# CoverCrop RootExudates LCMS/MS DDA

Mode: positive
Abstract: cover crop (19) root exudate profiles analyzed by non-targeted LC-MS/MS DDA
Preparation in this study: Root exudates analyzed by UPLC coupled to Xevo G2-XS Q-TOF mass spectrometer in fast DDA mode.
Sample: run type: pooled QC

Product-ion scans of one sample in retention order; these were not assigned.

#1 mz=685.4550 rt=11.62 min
117.0892:149 175.1381:73 196.1291:115 196.1411:64 210.1514:999 211.1516:142 214.1465:108 228.1562:201 228.1704:124 233.1793:109 253.1567:76 285.1743:50 378.1244:73 426.8577:142 541.3563:385 541.3840:101 542.3491:78 547.5164:98 556.3784:75 571.2688:66 595.3596:52 668.4525:977 668.4846:204 669.1245:89 669.4235:149 669.4531:325 670.4534:64 685.4579:174

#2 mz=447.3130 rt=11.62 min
90.9774:175 95.0117:107 100.0451:136 135.1283:107 180.0961:120 183.0698:110 197.1244:100 205.0866:113 224.1741:123 259.0873:162 268.2914:107 332.3062:104 350.3050:548 350.3183:196 351.1559:126 369.3098:204 389.2512:104 391.2505:110 401.2675:101 401.2902:129 401.3108:252 402.2569:113 406.2314:287 407.2336:999 407.2554:470 411.8777:120 425.8157:149 431.1769:168

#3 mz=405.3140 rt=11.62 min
93.0746:826 135.0856:308 139.0326:333 149.1388:358 181.0872:296 197.0847:950 207.2124:370 222.1440:308 237.1503:370 248.0738:432 269.0405:271 276.2428:271 279.0920:284 280.1801:308 286.1710:641 306.2837:296 317.1137:457 329.1282:284 341.3172:284 359.0979:284 359.2983:333 364.2272:284 364.2737:481 365.2068:691 365.2464:999 365.2841:555 369.3700:555 388.3081:506

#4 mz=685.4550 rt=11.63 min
129.0262:45 151.1448:31 175.1350:52 196.1371:145 196.1475:52 210.1496:591 211.1536:113 228.1565:61 228.1697:158 231.1154:33 257.2479:50 259.1409:70 277.0723:32 301.2834:39 385.2376:34 428.2646:34 460.3261:34 469.9970:31 541.3420:64 541.3704:64 542.3414:56 578.2506:33 581.3583:33 638.3603:31 648.4573:45 649.4248:76 668.4503:999 669.4529:455

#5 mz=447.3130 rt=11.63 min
86.0940:55 130.1642:49 141.0827:64 151.1539:60 159.0276:44 159.1185:103 163.0616:73 168.1765:48 170.1482:44 201.1632:46 207.0332:44 227.1833:44 268.2933:68 268.3069:44 292.1908:64 294.2412:51 297.2273:71 319.2069:48 341.1310:46 348.2907:48 350.3098:222 351.1541:48 388.3204:60 390.3305:49 406.2307:275 406.2530:280 406.3487:229 407.2412:999

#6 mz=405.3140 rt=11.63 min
67.0550:231 111.1129:264 118.0706:264 163.1502:374 184.8921:319 188.0631:264 219.1754:264 231.0194:242 231.1027:275 233.1389:451 237.1743:286 253.0801:308 269.1823:286 278.2660:308 279.2117:429 299.2738:286 320.9424:264 360.2937:319 360.3203:253 364.1994:242 364.2464:552 364.2669:462 365.2139:691 365.2286:321 365.3048:264 376.8847:275 387.4145:286 405.3104:999

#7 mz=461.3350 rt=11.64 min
71.0862:186 98.1038:194 123.1278:164 141.0056:194 159.0782:186 223.8817:246 248.1949:179 252.1127:179 259.1716:261 264.1512:216 265.1093:216 300.9026:186 313.2382:291 329.8578:216 331.0404:216 341.3233:179 355.2697:410 373.3290:179 373.3465:648 375.7711:194 379.2748:216 399.3659:298 420.2477:190 421.2162:201 421.2786:296 421.3273:179 443.3468:999 459.8267:186

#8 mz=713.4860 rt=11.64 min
115.1068:127 173.1603:206 174.0405:185 186.1240:127 210.1473:513 211.1595:164 228.1539:211 253.2195:201 258.8297:174 283.2617:169 301.0881:227 327.2864:264 411.1446:132 448.7769:153 451.9428:206 461.7775:132 486.9203:159 493.8370:248 524.4914:233 541.3524:412 630.2025:137 645.2866:174 668.4084:132 668.4543:999 668.6688:185 669.4490:560 699.4422:164 713.4761:908

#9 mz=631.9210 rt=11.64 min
95.0804:208 118.0901:191 133.0930:999 159.1393:266 233.1664:208 238.1510:416 264.1738:166 298.9715:216 301.0712:200 325.1494:200 326.3298:200 332.1583:225 354.2756:175 366.9011:308 387.2407:208 393.2974:183 437.2039:258 472.0802:208 496.2855:183 504.7644:175 506.3252:216 528.3023:208 553.6984:200 558.3433:175 579.3510:200 591.3211:208 613.5678:175

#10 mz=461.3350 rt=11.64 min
97.0666:387 149.0317:418 181.0518:256 216.0960:232 219.0985:333 219.1790:232 224.8651:271 237.0395:271 264.0819:232 266.1107:348 296.1791:333 304.2727:318 313.2878:217 351.7812:356 357.3141:279 373.3492:201 374.3428:318 401.2202:240 415.3524:333 420.2389:287 420.2620:217 421.2166:197 421.2451:713 421.2794:999 421.3268:418 443.3055:209 443.3524:887 443.3632:412

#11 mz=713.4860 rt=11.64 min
115.1128:278 173.1552:266 185.1155:266 210.1391:268 210.1484:947 211.1566:257 238.1410:412 261.1501:477 271.2056:266 296.1831:578 370.8013:999 372.0898:266 395.3293:312 498.2862:257 502.3868:257 521.3928:257 529.3445:302 545.3159:412 616.4821:467 632.0148:257 666.4032:339 666.4360:275 667.3713:367 668.4330:962 668.4621:394 669.4493:632 684.4285:302 713.4943:738

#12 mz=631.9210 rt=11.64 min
102.0675:352 117.0913:718 117.0978:295 175.1362:324 180.1073:999 193.1326:380 207.0727:647 233.1813:352 249.1573:338 294.1875:436 311.2979:310 342.1795:324 378.1082:338 383.2268:338 417.2319:773 429.3388:394 446.2823:352 464.8525:310 480.1487:295 500.3033:324 531.4033:324 534.4410:760 558.3582:352 563.3624:352 585.4164:591 596.5558:366 598.8812:338 625.6870:549

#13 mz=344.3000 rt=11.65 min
97.1059:97 116.0508:73 122.1044:39 169.0744:37 174.0680:52 176.1083:45 178.0896:37 189.1119:45 214.1259:52 216.1759:35 227.0995:45 228.2345:45 230.1116:56 246.0625:67 251.1031:58 257.1534:52 259.1731:56 259.2307:37 271.1439:55 271.1528:37 302.1717:45 312.1613:56 313.1990:47 326.2737:35 328.1836:35 328.2167:76 337.8184:43 344.2986:999

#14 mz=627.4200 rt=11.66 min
112.1120:297 115.0730:216 116.0836:459 117.0873:596 117.0962:405 133.0891:864 173.1161:369 174.1285:702 232.1639:189 238.0657:198 253.0625:198 269.2111:198 447.2504:423 460.3401:198 464.7974:243 479.1299:225 499.2794:252 546.9026:297 559.1382:261 563.2819:360 595.8632:189 598.3862:342 608.2506:216 609.3300:189 611.2234:225 618.9152:315 619.8538:414 627.4289:999

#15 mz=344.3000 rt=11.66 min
88.0224:56 123.0225:56 133.0897:109 148.0363:142 148.1158:83 166.1224:145 188.0615:62 188.1500:59 189.0692:80 189.0778:87 190.0802:59 203.0900:68 210.0341:74 210.1268:83 230.1823:56 231.1270:77 231.1861:56 243.1181:62 245.0633:65 245.1247:59 258.2209:59 264.2343:86 270.0112:94 271.1478:121 277.2119:62 303.2644:124 328.2199:202 344.2952:999

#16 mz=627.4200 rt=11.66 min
108.0871:79 116.0794:85 116.0901:210 117.0826:79 133.0713:73 173.1158:108 231.1647:158 252.1552:117 259.1696:88 263.1318:91 296.1240:132 301.0815:73 349.2716:76 370.2120:105 372.2583:79 407.3226:85 433.2454:102 452.5294:117 487.3535:73 510.3217:76 556.3328:82 565.2552:96 581.3218:85 589.3815:76 598.3851:180 598.8894:146 618.7194:76 627.4144:999

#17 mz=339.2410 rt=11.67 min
69.0716:492 91.0629:477 93.0760:999 95.0828:626 97.1027:313 101.0450:343 107.0912:567 108.0598:447 125.9839:358 126.9682:432 135.1147:686 139.0868:850 141.0543:492 149.0988:403 151.1491:462 177.1607:447 186.0930:373 191.1151:388 193.1923:388 213.1334:373 216.1425:417 219.1054:746 258.1887:776 292.1594:358 299.1809:492 308.1461:403 322.1817:432 324.2368:343

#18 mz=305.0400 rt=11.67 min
91.0587:456 93.0735:316 103.0555:333 120.0729:316 157.1039:368 164.9295:351 175.1532:649 176.1075:351 178.9981:421 179.0925:351 207.0983:368 208.1071:579 209.1048:351 209.1172:333 223.1125:316 229.2140:999 246.2257:316 247.0590:316 249.1611:526 255.0269:316 263.0973:526 264.1861:351 265.0158:351 276.0967:999 277.0893:403 277.1778:579 290.0934:351 290.1996:333

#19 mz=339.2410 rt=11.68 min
90.8635:590 93.0356:545 121.1053:500 123.1125:613 124.1260:613 142.9618:477 149.1308:454 164.9221:522 165.1468:545 167.0890:522 172.0786:749 183.0111:568 187.1041:500 194.1119:613 207.2181:477 209.1017:568 212.0528:545 212.1394:454 225.1116:613 229.1354:477 235.1749:886 255.1237:500 258.1815:999 289.2981:863 294.2186:500 310.2718:613 321.1618:477 321.2260:681

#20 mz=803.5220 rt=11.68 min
163.1098:23 259.1709:31 312.1390:21 335.1517:24 392.0746:20 406.1650:38 409.1778:20 435.3326:24 482.2679:22 501.1851:24 501.3862:38 552.5009:20 570.3435:20 571.7636:27 621.6149:20 646.7176:23 674.4806:29 677.3683:22 687.3917:21 724.5861:22 735.5414:66 758.3766:23 759.5969:22 767.2679:28 777.4151:26 786.4742:96 803.5258:999

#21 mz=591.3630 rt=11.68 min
111.0777:306 175.0388:338 193.1232:371 223.0700:789 305.8315:999 312.0957:371 312.9438:387 359.2169:612 380.3063:338 388.3572:354 434.3677:338 459.3343:532 469.5250:354 516.3173:403 528.4031:419 528.6743:580 530.3484:661 532.3394:354 534.9614:403 537.9613:532 550.3070:467 554.8818:451 573.4232:483 573.4536:338

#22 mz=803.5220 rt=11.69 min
115.0732:537 117.0617:795 123.1140:333 131.0716:425 207.0748:352 352.2244:463 364.0622:481 427.2075:370 460.0486:352 534.7966:333 561.9102:352 573.1779:333 638.7806:370 650.3335:481 697.3708:333 701.8741:370 715.3462:370 723.4280:758 731.8027:999 758.9656:666 761.5051:388 762.3051:388 771.2529:333 782.1535:481 794.4944:333 798.2146:425

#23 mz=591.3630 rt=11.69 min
156.1002:726 184.0414:500 199.0949:454 223.0846:635 288.0739:477 308.8633:726 366.9705:545 376.3011:568 380.2976:454 397.2054:522 405.4115:454 432.7618:522 456.6759:431 462.5218:840 467.0732:477 476.2369:522 477.0638:999 484.2649:545 491.6565:545 503.4422:454 504.3058:500 530.4218:454 549.3320:613 551.8269:454 556.3024:681 574.4160:545

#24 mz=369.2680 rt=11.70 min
97.0609:266 166.1007:320 167.0401:266 174.0921:266 179.0673:266 182.0977:280 193.1324:426 194.0834:280 202.1713:320 207.1116:320 211.1096:266 220.1662:333 222.1532:559 224.1281:413 243.0209:399 255.1295:466 263.1680:373 263.2119:266 275.0920:266 281.1427:653 287.0948:466 311.1949:333 327.1900:266 328.0912:440 333.2636:280 337.2090:320 352.2061:999 353.2415:533

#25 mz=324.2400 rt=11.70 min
114.0765:52 119.0542:42 128.0681:66 148.0795:76 149.0504:46 150.0728:52 161.1311:37 164.0824:65 184.0300:35 202.8519:61 211.1449:54 225.1397:37 226.1596:50 240.1927:37 241.8834:37 241.9902:61 249.1515:48 253.0876:44 265.1068:46 281.2455:37 283.2613:90 283.2913:42 284.2945:999 284.3063:289 295.1325:63 295.2319:70 306.2256:41 307.2352:39

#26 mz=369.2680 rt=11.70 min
64.9911:327 107.0861:344 121.1034:557 124.0378:327 143.0757:393 147.0285:508 147.0900:573 150.0963:409 166.9720:540 173.0896:802 193.1259:442 198.0714:344 199.0849:737 201.1362:573 206.8074:459 208.2203:966 217.0698:409 225.0825:508 253.1129:540 266.1066:344 267.1124:999 269.1351:590 272.2539:344 313.1753:737 327.0794:360 328.2686:377 352.2593:344 369.2640:714

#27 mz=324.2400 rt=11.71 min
69.0661:34 85.0998:35 96.0450:31 98.0914:28 102.0925:31 107.0498:93 119.0862:37 128.0661:28 144.0737:25 155.9481:28 170.1087:25 178.0882:30 182.1245:50 193.0871:27 198.1286:34 208.0938:25 215.8923:25 237.1409:27 249.1632:44 253.0811:27 255.2181:28 261.1481:27 262.1102:45 282.2032:33 283.2811:27 284.2969:999 306.2181:52 322.3564:54

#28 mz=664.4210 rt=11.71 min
103.0783:22 150.0644:26 169.0846:20 177.0868:29 183.1739:22 208.0741:22 322.2333:24 336.2495:21 371.1586:23 402.1861:41 418.7327:26 482.3309:42 524.3910:25 529.4276:31 536.3856:26 576.3030:23 591.0026:22 598.4476:26 610.9725:22 621.3700:32 636.0876:34 647.4885:58 652.9068:20 659.8558:66 664.4246:999

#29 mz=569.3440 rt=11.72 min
90.9745:526 151.0740:605 173.1302:683 177.1151:657 231.0994:579 299.0202:657 344.2246:683 346.1537:683 371.2292:789 391.1359:920 393.1624:999 395.0906:605 400.1436:815 409.2525:579 435.1049:631 443.4420:789 457.1310:579 469.1200:526 488.3128:605 493.7563:841 499.4829:552 513.3668:947 516.3424:920 529.2899:526 529.3419:762 549.1936:631 556.3632:762

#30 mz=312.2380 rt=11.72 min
85.0326:211 131.0878:500 136.0517:322 149.1158:222 158.1620:333 160.1113:222 161.0485:211 163.1219:211 170.0979:411 174.0953:322 177.1483:211 185.1246:666 198.1232:255 213.1181:244 213.1516:722 226.1510:267 229.1954:255 240.1813:355 241.1846:211 254.1495:389 254.1851:222 262.1387:233 265.1053:378 265.1823:267 269.1294:222 277.2112:222 294.2260:333 312.2351:999

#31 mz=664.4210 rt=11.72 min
167.1154:442 193.0907:423 236.1662:461 261.1762:461 264.0901:519 281.2496:653 282.2503:423 283.1998:480 295.0779:961 298.2756:384 309.2784:384 352.2394:461 359.1610:692 378.3511:480 402.1693:672 423.2721:576 487.2546:384 520.7539:404 528.8582:692 540.8483:384 547.2944:461 599.8181:538 615.8616:999 619.4249:653 622.4022:500 624.4188:404 625.2540:442 637.0758:423

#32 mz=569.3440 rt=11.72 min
129.0920:343 131.0683:328 133.0888:406 189.0555:468 212.1042:328 253.1158:889 273.1567:390 284.2967:328 292.1967:312 314.2737:375 325.2212:312 342.7959:312 377.3004:312 402.2974:406 404.2744:359 443.1783:312 470.2749:312 471.4292:312 473.3228:406 506.3558:343 523.3083:811 523.3843:406 528.3015:999 529.1857:406 534.4346:312 541.3965:359 551.4017:468 552.3779:406

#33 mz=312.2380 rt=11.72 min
93.0702:477 126.9690:613 139.0490:500 145.1000:636 153.0558:817 155.0683:522 158.0653:409 167.0325:409 170.1024:999 185.0073:409 186.1249:477 187.0589:636 198.0996:454 206.1572:477 212.1427:977 213.1526:772 224.1416:431 227.1719:477 241.0987:454 266.1064:568 269.0075:568 269.1355:568 271.1960:409 272.0526:409 283.1435:636 285.1229:431 294.2158:477

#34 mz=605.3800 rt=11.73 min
112.1171:71 156.1047:60 171.1252:53 191.1350:82 389.2510:69 394.2395:101 503.3150:53 503.8408:188 512.0452:192 521.3135:64 547.2870:60 551.3975:55 551.6397:52 556.3588:53 563.3511:62 576.3949:153 587.4284:59 588.3568:165 589.1142:91 596.3371:55 605.3865:999

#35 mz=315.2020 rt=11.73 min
77.0415:76 97.1079:184 107.0902:67 109.1002:307 116.0605:63 117.0680:125 131.0860:544 131.0986:137 133.1021:999 159.1240:224 171.1192:76 173.1308:459 184.8953:67 185.1402:119 187.1377:58 188.0741:63 191.1237:54 213.1662:134 217.1758:60 231.1485:72 241.0050:54 253.2003:114 255.2027:87 273.1729:56 274.0883:67 288.2290:58 300.1812:161 315.2067:74

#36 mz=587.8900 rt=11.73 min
115.0764:469 117.0920:999 119.0876:999 131.0640:489 189.0556:489 207.0667:612 238.9900:571 277.1778:469 301.1759:469 308.9856:509 433.2556:612 495.1259:509 525.2712:856 527.4355:509 530.2932:489 541.2932:448 547.3626:489 552.4992:550 554.3839:652 557.3933:489 579.9555:469

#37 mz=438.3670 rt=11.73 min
83.0853:193 83.0928:152 95.0831:108 123.1254:158 137.1300:111 138.1304:126 149.0257:117 158.0882:85 180.1669:108 197.2300:94 208.2003:116 208.2087:127 220.2141:114 222.2267:152 246.0532:76 292.3050:149 302.2362:79 302.2752:79 306.2843:105 320.2917:999 320.3073:270 321.2998:208 321.3141:95 356.9822:132 397.2466:240 397.2982:79 398.2559:141 421.1944:108

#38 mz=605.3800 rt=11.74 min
129.0195:393 145.1259:442 194.1369:999 267.1178:426 321.3122:442 337.3261:426 402.7285:393 417.3750:442 437.2240:377 437.2491:852 441.1604:393 475.3205:393 501.4570:769 522.9453:360 547.4203:409 555.8790:377 557.9055:901 562.2073:409 576.0287:803 577.3176:360 577.3804:769 583.9534:720 594.0674:360 597.3810:475

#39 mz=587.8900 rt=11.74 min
117.0870:462 131.0683:652 170.9636:252 172.9467:263 207.0748:326 222.0853:294 255.1815:999 265.1879:294 266.1956:431 438.3315:957 468.8484:273 541.2929:357 544.4001:357 546.3597:347 553.5130:284 554.3732:925 554.8479:252 555.3583:452 564.2992:263

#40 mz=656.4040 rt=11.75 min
144.0767:360 151.0750:475 230.2196:311 232.1639:344 248.9604:328 260.9258:393 288.1859:328 309.2275:589 328.1845:426 333.1846:328 340.2615:393 358.3722:655 376.0919:328 387.6644:344 402.1462:344 403.0587:426 405.0132:328 405.8889:851 414.7160:311 417.0516:328 438.8221:999 444.3247:540 510.5947:344 577.3209:344 582.3938:671 594.5281:328 611.2145:328 620.6125:491

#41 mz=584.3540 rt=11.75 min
117.1029:228 122.0712:228 128.9563:315 161.0529:228 165.0929:228 175.1242:239 212.1250:326 314.2046:261 335.2466:261 340.2607:261 349.2353:261 361.2835:239 373.6983:239 398.2508:423 447.4475:391 453.3245:456 468.0882:434 475.7820:358 502.4639:282 516.3523:282 519.3428:999 524.3326:261 526.2511:304 544.3604:727 554.3765:347 555.4037:608 557.3766:326 562.3269:239

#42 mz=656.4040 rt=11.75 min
105.0729:273 133.0834:252 174.0360:252 175.1362:221 224.1293:221 270.9374:231 320.1500:305 363.2327:231 387.2150:263 393.3270:557 402.2167:294 407.3126:473 429.1186:263 444.2332:736 497.2947:389 513.7647:284 533.1855:368 553.4453:400 556.3506:389 577.8587:273 580.3414:263 595.4160:231 608.7845:473 613.4085:347 615.3936:368 622.3299:999 633.4948:252 639.4076:252

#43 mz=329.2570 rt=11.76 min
83.0827:553 83.0895:765 85.1011:872 97.0978:978 101.0431:935 106.0849:404 109.0685:489 109.0984:446 111.1201:383 115.0599:425 123.1178:446 146.0952:425 161.0785:468 177.0830:404 202.1624:425 203.1425:404 211.0738:425 214.0350:425 230.0494:468 233.1921:999 243.1350:659 247.1409:595 251.1456:531 257.1577:510 263.0161:404 289.2715:510 311.1954:978 311.2577:957

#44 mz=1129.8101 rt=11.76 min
536.3300:333 599.8101:333 780.5903:450 810.4020:300 833.4715:433 885.2784:366 952.6758:383 977.7607:300 1012.1652:533 1015.2939:333 1047.9613:400 1068.2789:333 1085.3666:999 1092.8353:316 1108.2906:316 1112.5588:583 1123.1041:616

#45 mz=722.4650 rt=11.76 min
184.0744:117 231.1612:117 235.1904:111 252.2030:123 296.2608:142 387.1423:111 397.2852:154 422.2465:136 427.2070:111 442.9750:999 443.2037:111 443.2460:333 449.2871:154 466.2318:247 499.1736:111 534.2668:111 570.3371:179 574.4330:123 608.2774:173 654.4416:117 656.7476:284 683.3686:123

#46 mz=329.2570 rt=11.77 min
69.0704:999 79.0507:899 91.0591:440 95.0844:479 97.1008:779 111.1142:919 131.0572:400 147.1144:380 147.1239:720 167.0897:440 171.0255:500 175.0520:899 182.0717:400 182.8338:419 200.1390:600 201.1162:400 203.1458:559 212.1036:400 216.1610:400 217.1583:819 242.1897:460 244.2094:500 269.1375:400 271.1496:559 287.1537:540 289.1529:500 295.1273:559 300.1856:479

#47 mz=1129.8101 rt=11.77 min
109.0760:81 460.7129:49 687.0825:51 691.1382:56 721.0300:44 731.5934:79 759.8920:200 805.4664:42 859.9308:46 902.5286:46 926.1747:44 960.1020:42 979.6776:51 988.4841:84 997.7585:42 1002.1719:56 1003.3465:60 1012.6608:42 1037.6328:42 1048.9093:44 1075.5800:63 1075.6830:44 1080.2465:42 1084.7472:112 1088.9462:46 1091.5793:56 1099.8430:72 1129.8038:999

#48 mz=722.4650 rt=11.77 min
257.0905:34 346.0565:25 385.2733:30 389.1968:52 397.2176:25 435.1387:27 456.5518:54 467.2117:52 490.2241:51 507.4963:47 511.3589:38 517.0549:29 527.8743:30 551.1855:39 554.9930:28 560.9407:37 562.0972:51 591.9216:35 600.6334:32 606.7037:97 609.2829:29 637.5038:39 659.3095:101 665.4474:27 677.4113:27 677.4835:33 705.5108:30 722.4706:999

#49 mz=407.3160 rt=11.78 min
135.0874:19 160.1269:11 195.1256:29 205.0787:13 207.1030:11 211.0626:11 232.1183:12 233.0315:17 241.0162:19 263.0336:11 269.0444:12 270.1347:11 271.0966:12 276.1975:15 309.1490:17 325.2704:999 326.2629:74 326.2780:34 350.2078:12 351.1547:20 361.3122:11 361.3335:78 361.3461:16 366.2538:14 366.2760:35 366.2973:49 367.2075:12 367.2696:30

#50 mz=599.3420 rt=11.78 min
97.1060:162 128.0677:189 177.1202:145 190.1283:162 264.1623:382 278.2237:129 282.1476:129 307.1694:151 350.9767:178 359.2366:129 367.1432:226 415.2613:425 426.3394:135 430.3990:151 435.2064:151 473.1767:129 473.7123:162 501.4165:162 525.3458:999 525.3635:338 525.8639:334 539.2663:140 552.3540:151 555.3732:226 567.3485:420 569.3498:183 575.3211:140 588.3676:135

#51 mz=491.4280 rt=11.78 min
95.0864:76 111.0848:93 124.0420:59 149.1405:71 150.0255:63 159.0787:56 177.0904:102 201.2476:66 210.1832:999 210.1923:480 211.1879:290 224.9509:215 226.1944:83 227.2099:195 258.0562:102 268.9506:127 290.1537:198 292.3532:80 305.1923:110 319.2107:61 365.1204:59 403.3631:166 409.3676:80 448.2440:105 449.9672:80 451.3136:161 473.2482:83 474.3741:76
